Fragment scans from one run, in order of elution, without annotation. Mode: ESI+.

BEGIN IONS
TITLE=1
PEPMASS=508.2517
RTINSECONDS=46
508.2520 100
391.2082 69
419.2001 56
227.1108 48
392.2137 17
437.2123 13
420.2095 12
490.2414 10
393.2091 5
228.1139 5
END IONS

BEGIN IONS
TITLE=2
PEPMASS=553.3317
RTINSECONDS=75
326.2074 100
229.1520 28
327.2114 15
200.1335 9
437.7353 7
245.1128 6
325.1903 5
438.2328 5
553.3336 4
228.1313 4
212.1010 4
END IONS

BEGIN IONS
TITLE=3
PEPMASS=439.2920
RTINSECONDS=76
211.1397 100
183.1430 66
326.2069 39
229.1505 30
324.2293 28
212.1435 15
439.2899 13
184.1444 7
327.2101 5
325.2312 4
230.1540 4
END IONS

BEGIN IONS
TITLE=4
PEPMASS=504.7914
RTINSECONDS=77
229.1515 100
230.1189 14
249.1585 13
468.2439 8
183.1430 8
213.0826 8
337.2208 7
252.1341 5
136.0624 5
226.1149 4
233.1281 4
355.1648 4
END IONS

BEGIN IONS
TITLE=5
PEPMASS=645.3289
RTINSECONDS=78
344.1805 100
229.1500 74
588.3004 32
530.2958 28
376.2210 20
227.0989 18
345.1847 18
491.2508 16
199.1045 15
589.3057 15
302.1504 14
245.1256 12
217.1317 11
340.1360 9
531.3033 9
284.1340 9
425.2164 8
230.1545 8
211.1386 8
387.2360 7
399.2031 7
268.1666 7
155.0703 7
346.1849 6
317.1581 6
303.1477 5
471.2224 5
492.2516 5
228.1068 5
358.1454 5
277.1626 5
316.1562 5
415.2301 5
226.1116 5
247.1251 4
342.1862 4
END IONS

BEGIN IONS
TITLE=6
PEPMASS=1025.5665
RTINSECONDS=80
1025.5638 100
827.4258 49
583.3228 44
682.3903 42
455.2622 29
342.1823 21
781.4574 21
828.4348 20
683.3879 18
584.3276 17
782.4658 15
344.1818 15
472.2811 15
358.2056 13
555.3315 12
427.2654 12
486.2699 10
926.5014 10
229.1504 9
554.3283 8
829.4402 8
456.2644 8
454.2339 7
654.3891 7
245.1206 7
383.2262 6
441.2526 6
585.3317 6
294.1760 6
526.3332 6
360.1974 5
412.2801 5
473.2841 5
927.4898 5
355.1628 5
655.4000 5
END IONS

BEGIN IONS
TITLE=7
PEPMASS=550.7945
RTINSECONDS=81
229.1524 100
211.1388 34
324.2279 28
183.1428 21
342.2380 11
439.2906 11
230.1517 9
421.2813 7
306.2187 6
325.2311 4
END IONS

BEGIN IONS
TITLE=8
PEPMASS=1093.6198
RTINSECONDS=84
344.1835 100
926.4978 33
583.3260 28
412.2827 22
345.1846 15
625.8232 14
227.0981 13
638.3525 13
584.3233 12
430.2928 11
454.2234 11
537.3080 11
455.2594 10
927.4957 10
626.3124 10
466.3120 10
624.2596 10
472.2598 9
488.2937 9
413.2832 8
199.1020 8
391.2331 8
555.3277 7
928.4921 7
337.2484 7
308.1958 7
627.3167 7
933.5406 7
342.1873 7
620.3323 7
229.1419 6
785.3220 6
409.2516 6
448.3024 6
865.4703 6
1032.6180 6
END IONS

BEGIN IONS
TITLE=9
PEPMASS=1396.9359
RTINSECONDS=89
412.2858 100
466.3170 100
430.2955 68
448.3046 36
931.6248 31
467.3201 28
413.2874 22
431.2973 18
932.6274 16
337.2534 11
449.3090 10
468.3212 5
933.6285 4
END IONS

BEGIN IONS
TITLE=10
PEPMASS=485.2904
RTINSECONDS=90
412.2844 100
413.2802 45
337.2521 42
319.2437 19
430.2943 15
470.2863 13
338.2587 12
227.1404 6
431.2901 6
468.2372 6
414.2857 4
END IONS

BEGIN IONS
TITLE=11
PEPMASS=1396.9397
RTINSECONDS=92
466.3151 100
412.2839 90
430.2947 55
448.3036 35
467.3192 31
931.6215 25
413.2867 20
431.2976 19
932.6226 14
449.3098 10
337.2523 9
933.6227 6
468.3193 5
432.3011 4
END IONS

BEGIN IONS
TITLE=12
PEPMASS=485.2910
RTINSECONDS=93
412.2843 100
337.2507 35
413.2834 32
319.2383 14
430.2919 12
470.2840 11
338.2533 7
414.2853 6
227.1420 6
431.2871 5
424.2564 5
END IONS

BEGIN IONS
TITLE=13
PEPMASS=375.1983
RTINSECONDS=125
375.1964 100
358.1953 58
343.1724 49
359.1945 13
344.1758 11
345.1727 8
287.1118 6
360.1962 6
211.0714 5
319.1344 5
END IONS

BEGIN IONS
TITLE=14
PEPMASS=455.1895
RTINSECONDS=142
455.1899 100
313.2719 29
314.2801 5
END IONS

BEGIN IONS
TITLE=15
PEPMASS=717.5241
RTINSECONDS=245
575.5015 100
576.5029 49
577.5155 23
578.5070 9
549.4995 5
280.2589 5
339.2908 5
550.4943 5
715.4436 4
END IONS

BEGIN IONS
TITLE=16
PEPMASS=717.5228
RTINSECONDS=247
575.5021 100
576.5071 40
577.5114 24
578.5238 9
311.2656 5
280.2582 4
549.4842 4
END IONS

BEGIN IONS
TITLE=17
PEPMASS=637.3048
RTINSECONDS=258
581.2427 100
337.0234 43
582.2440 33
637.3036 33
525.1778 27
393.0857 21
526.1832 10
583.2507 8
469.1192 8
338.0208 5
394.0907 4
END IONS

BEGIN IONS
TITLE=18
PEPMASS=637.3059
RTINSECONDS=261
581.2432 100
337.0228 47
582.2429 37
637.3049 34
393.0844 28
525.1779 26
338.0245 9
469.1165 8
526.1818 7
394.0885 7
583.2501 6
239.0436 5
END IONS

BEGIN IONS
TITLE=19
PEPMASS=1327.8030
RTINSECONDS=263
549.4861 100
550.4907 37
690.5059 17
551.4952 8
691.5110 7
END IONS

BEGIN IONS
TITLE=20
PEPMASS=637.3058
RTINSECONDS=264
581.2420 100
337.0236 42
582.2449 36
393.0845 31
637.3030 30
525.1782 25
526.1857 9
469.1182 7
394.0905 6
583.2457 5
338.0264 4
END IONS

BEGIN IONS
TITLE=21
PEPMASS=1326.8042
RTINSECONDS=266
549.4861 100
550.4900 29
690.5056 18
691.5073 8
551.4950 5
END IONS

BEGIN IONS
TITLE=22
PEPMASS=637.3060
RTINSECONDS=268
581.2437 100
337.0243 43
582.2465 34
637.3055 29
393.0855 26
525.1782 25
526.1824 8
469.1164 7
338.0279 6
583.2493 6
394.0898 5
END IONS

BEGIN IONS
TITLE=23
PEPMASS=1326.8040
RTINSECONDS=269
549.4885 100
550.4904 35
690.5062 19
691.5078 7
551.4927 7
659.2889 4
END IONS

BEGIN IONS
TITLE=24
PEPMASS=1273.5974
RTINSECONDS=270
637.3041 100
581.2421 54
638.3087 38
582.2445 14
525.1810 12
639.3102 9
583.2444 4
END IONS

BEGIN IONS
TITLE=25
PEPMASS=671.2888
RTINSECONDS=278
671.2878 100
311.2942 5
END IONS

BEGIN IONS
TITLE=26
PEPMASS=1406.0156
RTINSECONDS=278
549.4852 100
575.5028 91
550.4896 35
712.4843 33
576.5043 32
716.5206 24
690.5044 24
713.4917 21
717.5214 15
691.5118 8
551.4957 7
577.5074 7
669.4417 6
571.4667 5
692.5062 4
714.4902 4
END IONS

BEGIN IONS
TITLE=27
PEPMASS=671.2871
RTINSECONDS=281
671.2870 100
671.4266 19
670.9568 14
670.4511 8
END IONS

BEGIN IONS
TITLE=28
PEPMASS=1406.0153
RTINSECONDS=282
549.4856 100
575.5029 88
550.4895 37
712.4877 35
576.5064 33
716.5225 25
690.5042 25
713.4921 17
691.5114 12
717.5239 12
551.4946 8
577.5117 8
714.4938 6
669.4468 5
571.4734 5
END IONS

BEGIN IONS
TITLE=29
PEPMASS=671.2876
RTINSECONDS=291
671.2879 100
311.2930 5
END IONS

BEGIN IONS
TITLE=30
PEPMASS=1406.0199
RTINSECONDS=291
575.5026 100
549.4854 100
576.5042 47
712.4836 33
550.4906 32
716.5177 28
690.5051 22
713.4965 17
577.5088 14
717.5259 11
691.5045 7
551.4932 6
714.4880 6
718.5257 5
571.4669 4
END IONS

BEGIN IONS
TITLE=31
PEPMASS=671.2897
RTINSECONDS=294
671.2884 100
311.2938 4
END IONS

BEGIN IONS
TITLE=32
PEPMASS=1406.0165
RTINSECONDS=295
575.5015 100
549.4863 100
576.5028 36
550.4893 34
716.5217 25
712.4874 25
690.5067 22
713.4900 14
577.5076 11
691.5036 10
717.5289 9
551.4907 9
669.4517 5
END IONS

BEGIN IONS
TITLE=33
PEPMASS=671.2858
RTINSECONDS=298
671.2870 100
669.3698 4
END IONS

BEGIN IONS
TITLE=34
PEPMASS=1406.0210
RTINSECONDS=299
549.4860 100
575.5013 86
576.5068 40
550.4885 27
716.5227 27
690.5012 22
712.4854 19
713.4893 12
717.5238 11
691.5098 8
577.5089 8
551.4951 7
714.4919 4
571.4709 4
END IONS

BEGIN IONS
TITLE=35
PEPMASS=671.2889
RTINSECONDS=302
671.2888 100
END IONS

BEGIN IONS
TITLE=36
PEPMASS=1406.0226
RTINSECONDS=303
575.5019 100
549.4862 100
576.5044 35
550.4888 34
716.5226 31
690.5018 27
712.4858 23
717.5248 14
713.4904 13
691.5057 10
577.5103 9
551.5011 8
692.5218 5
669.4475 5
END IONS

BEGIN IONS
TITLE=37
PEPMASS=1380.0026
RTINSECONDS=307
549.4879 100
550.4890 38
690.5055 28
691.5091 11
551.4933 6
END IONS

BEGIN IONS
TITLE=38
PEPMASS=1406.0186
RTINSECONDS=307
575.5037 100
549.4871 84
576.5060 33
550.4929 29
716.5200 23
690.5067 23
712.4901 22
691.5134 13
713.4910 10
717.5271 10
577.5095 10
551.4959 7
571.4695 5
692.5142 5
END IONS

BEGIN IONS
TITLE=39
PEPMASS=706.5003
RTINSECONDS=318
547.4709 100
548.4730 36
549.4783 10
563.4993 6
END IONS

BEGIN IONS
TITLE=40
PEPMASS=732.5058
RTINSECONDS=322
573.4868 100
574.4927 58
575.4948 17
589.4830 10
278.2469 8
309.2399 7
729.4678 6
549.4846 6
339.2883 5
590.4855 5
END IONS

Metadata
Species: Pseudomonas fluorescens
Acquired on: Bruker micrOTOF II
Setting: wheat rhizosphere
Method: Bruker micrOTOF II LC-MS/MS
Study: Large Pseudomonas UK Collection
Accession: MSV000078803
